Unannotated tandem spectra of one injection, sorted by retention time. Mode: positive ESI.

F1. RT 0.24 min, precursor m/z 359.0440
62.984 (1), 120.003 (2), 126.975 (5), 132.003 (23), 134.019 (4), 138.053 (3), 144.984 (2), 146.019 (15), 160.035 (7), 175.046 (4), 178.010 (4), 180.906 (2), 187.048 (1), 189.062 (6), 197.978 (1), 199.990 (33), 204.025 (27), 205.025 (2), 226.007 (8), 228.019 (2), 241.020 (3), 243.033 (6), 255.034 (24), 256.039 (2), 257.050 (17), 269.049 (100), 270.052 (12), 271.062 (3), 283.028 (3), 287.060 (6), 297.048 (2), 301.039 (36), 302.041 (3), 313.035 (2), 315.055 (9), 359.044 (66)

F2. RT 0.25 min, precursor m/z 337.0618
103.984 (5), 104.992 (2), 120.004 (2), 132.003 (45), 133.009 (3), 134.018 (5), 138.053 (13), 145.983 (2), 146.020 (37), 147.024 (2), 160.035 (9), 162.051 (2), 164.030 (5), 175.045 (23), 177.062 (2), 178.009 (21), 182.043 (5), 189.061 (7), 190.010 (3), 191.077 (3), 203.044 (3), 203.077 (31), 204.025 (71), 204.080 (2), 205.028 (5), 217.057 (9), 221.051 (9), 221.088 (5), 233.052 (19), 235.068 (9), 247.065 (7), 261.046 (13), 279.057 (70), 280.056 (4), 293.075 (3), 337.062 (100)

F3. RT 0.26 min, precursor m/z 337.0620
103.983 (5), 120.003 (2), 132.004 (64), 133.008 (4), 134.019 (3), 138.053 (14), 146.019 (37), 147.022 (3), 160.035 (9), 164.030 (7), 174.015 (3), 175.046 (25), 177.062 (3), 178.010 (28), 182.044 (5), 187.047 (3), 189.062 (10), 190.009 (3), 191.077 (4), 203.044 (4), 203.076 (41), 204.025 (67), 204.081 (5), 205.029 (5), 217.056 (9), 221.050 (13), 221.088 (8), 233.052 (26), 234.055 (2), 235.065 (10), 247.065 (8), 261.047 (10), 265.063 (2), 279.057 (81), 280.064 (6), 337.062 (100)

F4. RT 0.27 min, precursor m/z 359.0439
117.990 (4), 126.976 (10), 132.005 (26), 138.053 (7), 143.083 (7), 144.987 (8), 146.019 (15), 160.034 (8), 175.041 (4), 178.007 (8), 189.059 (7), 196.951 (6), 199.991 (54), 203.077 (8), 204.025 (29), 226.006 (12), 227.019 (4), 241.020 (5), 243.038 (9), 255.033 (23), 256.038 (5), 257.047 (22), 269.049 (100), 270.054 (17), 271.056 (9), 287.057 (10), 301.040 (51), 315.059 (5), 339.036 (6), 359.044 (73)

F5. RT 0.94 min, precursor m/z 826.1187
118.065 (1), 146.060 (2), 159.092 (2), 188.071 (24), 189.074 (8), 205.096 (13), 206.101 (2), 249.061 (4), 622.029 (100), 623.031 (18), 624.026 (2), 644.014 (1), 747.012 (1)

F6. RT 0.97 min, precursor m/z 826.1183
146.063 (2), 188.071 (34), 189.074 (4), 205.098 (10), 206.108 (2), 209.080 (2), 227.080 (1), 540.008 (1), 622.029 (100), 623.029 (15), 624.031 (3), 644.022 (1)

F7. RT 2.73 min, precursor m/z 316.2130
81.071 (13), 84.082 (6), 102.092 (100), 103.094 (5), 105.035 (4), 115.038 (9), 123.118 (31), 128.106 (12), 214.925 (4), 316.213 (20)

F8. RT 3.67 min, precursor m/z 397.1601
361.186 (4), 397.160 (100)

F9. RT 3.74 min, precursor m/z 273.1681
157.010 (4), 271.154 (11), 273.167 (100)

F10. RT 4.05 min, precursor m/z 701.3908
644.010 (13), 698.367 (3), 701.395 (100)

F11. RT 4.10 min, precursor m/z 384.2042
384.205 (100)

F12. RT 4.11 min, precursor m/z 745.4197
129.057 (4), 745.417 (100)

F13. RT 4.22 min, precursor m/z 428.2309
89.062 (7), 307.160 (7), 425.171 (7), 425.730 (7), 428.231 (100)

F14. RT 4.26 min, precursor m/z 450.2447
133.086 (3), 234.081 (2), 272.201 (2), 447.234 (11), 447.737 (5), 450.246 (100)

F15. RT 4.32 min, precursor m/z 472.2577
133.085 (4), 162.095 (3), 277.101 (3), 290.210 (6), 452.272 (5), 469.245 (11), 469.751 (7), 472.257 (100)

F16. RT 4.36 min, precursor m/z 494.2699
133.087 (7), 144.079 (3), 315.151 (2), 333.063 (3), 385.048 (2), 491.164 (20), 491.261 (7), 491.765 (6), 492.162 (7), 492.290 (14), 494.270 (100)

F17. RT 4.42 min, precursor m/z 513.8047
80.948 (58), 223.066 (48), 510.303 (55), 511.313 (100)

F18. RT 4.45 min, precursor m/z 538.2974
89.058 (3), 144.078 (5), 351.086 (3), 363.250 (8), 535.284 (3), 535.789 (3), 538.295 (100)

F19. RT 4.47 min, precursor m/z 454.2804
227.104 (5), 277.098 (5), 288.192 (5), 290.213 (64), 291.216 (12), 308.228 (7), 436.273 (17), 437.271 (8), 451.240 (5), 454.282 (100)

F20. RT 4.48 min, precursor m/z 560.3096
133.084 (4), 144.079 (2), 177.113 (4), 199.019 (4), 387.215 (7), 557.296 (2), 560.308 (100)

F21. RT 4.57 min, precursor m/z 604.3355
133.083 (7), 604.335 (100)

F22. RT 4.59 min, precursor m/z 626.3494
186.967 (1), 289.940 (1), 290.928 (2), 291.938 (2), 331.957 (1), 351.953 (1), 353.964 (1), 354.950 (2), 393.971 (3), 394.972 (3), 413.977 (1), 415.966 (2), 416.970 (3), 456.991 (4), 476.996 (3), 477.999 (4), 478.992 (4), 540.021 (3), 541.010 (11), 542.011 (2), 558.009 (1), 559.021 (3), 622.025 (6), 622.953 (1), 623.034 (100), 623.333 (2), 624.038 (31), 626.348 (32)

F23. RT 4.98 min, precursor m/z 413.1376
133.101 (4), 142.939 (100), 144.935 (3), 145.102 (3), 147.116 (3), 155.087 (3), 157.102 (3), 159.117 (3), 161.132 (3), 171.117 (9), 197.130 (7), 213.166 (12), 214.169 (4), 253.198 (15), 254.199 (7), 331.214 (3), 410.191 (3)

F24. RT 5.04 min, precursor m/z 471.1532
164.920 (5), 261.112 (5), 435.180 (8), 437.175 (5), 471.152 (100)

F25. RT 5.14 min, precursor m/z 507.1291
161.017 (2), 162.021 (3), 261.113 (4), 435.176 (3), 471.152 (6), 472.150 (3), 473.150 (3), 505.292 (3), 507.129 (100)

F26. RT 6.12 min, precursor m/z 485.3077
123.045 (4), 482.275 (6), 483.294 (11), 485.309 (100)

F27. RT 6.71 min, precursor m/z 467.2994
373.229 (10), 409.191 (4), 465.282 (13), 467.299 (100)

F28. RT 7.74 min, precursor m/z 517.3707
181.081 (4), 337.208 (10), 343.224 (33), 395.166 (5), 447.277 (6), 459.238 (5), 517.368 (100)

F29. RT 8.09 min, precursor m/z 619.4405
269.936 (5), 274.936 (3), 287.946 (3), 289.945 (6), 290.928 (5), 291.939 (5), 292.920 (3), 309.953 (3), 311.946 (2), 312.931 (3), 329.957 (5), 331.956 (9), 332.943 (3), 333.952 (3), 351.961 (9), 352.941 (4), 353.954 (4), 354.940 (3), 391.979 (2), 393.972 (18), 395.966 (3), 411.978 (3), 413.979 (13), 415.973 (12), 416.961 (3), 455.988 (18), 457.985 (8), 475.993 (23), 477.990 (36), 478.998 (3), 494.008 (3), 540.006 (100), 541.007 (8), 558.018 (30), 602.024 (3), 619.435 (6)

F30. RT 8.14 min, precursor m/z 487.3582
93.071 (5), 207.099 (4), 263.047 (27), 264.050 (6), 319.110 (55), 320.112 (24), 321.114 (4), 375.172 (99), 376.181 (27), 431.233 (6), 432.236 (5), 487.359 (100)

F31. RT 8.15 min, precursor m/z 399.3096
230.938 (3), 283.257 (3), 311.296 (7), 312.302 (5), 343.223 (11), 399.308 (100)

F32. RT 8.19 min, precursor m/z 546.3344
123.043 (4), 263.047 (6), 319.109 (21), 320.115 (5), 343.226 (4), 375.172 (100), 376.177 (23), 393.174 (5), 431.232 (30), 432.234 (8), 433.234 (2), 453.219 (3), 487.296 (9), 509.276 (24), 543.508 (2), 544.358 (2)

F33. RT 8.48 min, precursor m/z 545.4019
80.949 (5), 196.865 (4), 254.829 (4), 545.402 (100)

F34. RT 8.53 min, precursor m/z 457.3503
109.103 (5), 123.117 (6), 343.223 (59), 344.225 (6), 345.233 (9), 403.307 (5), 457.350 (100)

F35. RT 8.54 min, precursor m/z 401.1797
95.085 (9), 104.993 (5), 121.101 (6), 197.073 (6), 283.263 (10), 311.296 (37), 312.299 (9), 343.222 (77), 344.222 (12), 345.238 (100), 346.243 (12)

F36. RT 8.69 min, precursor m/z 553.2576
107.968 (2), 118.977 (2), 145.101 (2), 298.346 (3), 419.185 (5), 420.190 (3), 550.629 (74), 551.373 (2), 551.633 (33), 553.256 (100)

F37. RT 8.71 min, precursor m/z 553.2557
164.930 (4), 298.349 (6), 311.301 (3), 419.184 (3), 550.631 (100), 551.631 (45), 553.255 (30)

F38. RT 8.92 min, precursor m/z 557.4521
123.044 (2), 140.069 (3), 195.095 (2), 197.079 (2), 199.130 (1), 209.081 (2), 211.093 (1), 221.079 (1), 237.109 (1), 239.088 (1), 239.125 (1), 251.131 (2), 263.131 (1), 279.121 (1), 283.265 (1), 301.212 (100), 302.216 (16), 303.220 (3), 311.296 (1), 319.220 (1), 555.398 (1)

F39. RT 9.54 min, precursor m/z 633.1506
123.042 (2), 184.888 (1), 197.086 (1), 223.063 (4), 224.065 (3), 225.063 (2), 227.040 (1), 266.995 (1), 281.050 (1), 283.054 (1), 284.047 (1), 285.011 (2), 286.010 (2), 287.009 (2), 297.081 (1), 299.072 (1), 301.058 (2), 341.036 (1), 355.068 (4), 356.072 (4), 357.066 (6), 358.071 (2), 361.024 (1), 369.178 (1), 373.100 (2), 431.101 (1), 432.084 (1), 631.469 (1), 633.148 (100)

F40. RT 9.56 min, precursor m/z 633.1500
73.048 (2), 123.042 (2), 149.045 (3), 167.057 (2), 223.064 (4), 225.052 (3), 226.044 (2), 227.044 (2), 281.100 (2), 285.008 (3), 287.005 (3), 299.065 (3), 300.059 (2), 301.059 (3), 305.024 (2), 355.069 (6), 356.075 (3), 357.069 (11), 358.062 (1), 359.036 (2), 359.074 (1), 361.030 (4), 373.093 (2), 459.308 (1), 631.511 (1), 633.152 (100)

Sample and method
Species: Homo sapiens
MS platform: maXis
Preparation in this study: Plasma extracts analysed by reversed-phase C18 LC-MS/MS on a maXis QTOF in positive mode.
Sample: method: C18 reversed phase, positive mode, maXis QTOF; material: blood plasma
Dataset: ONR - Human-Plasma - QTOF
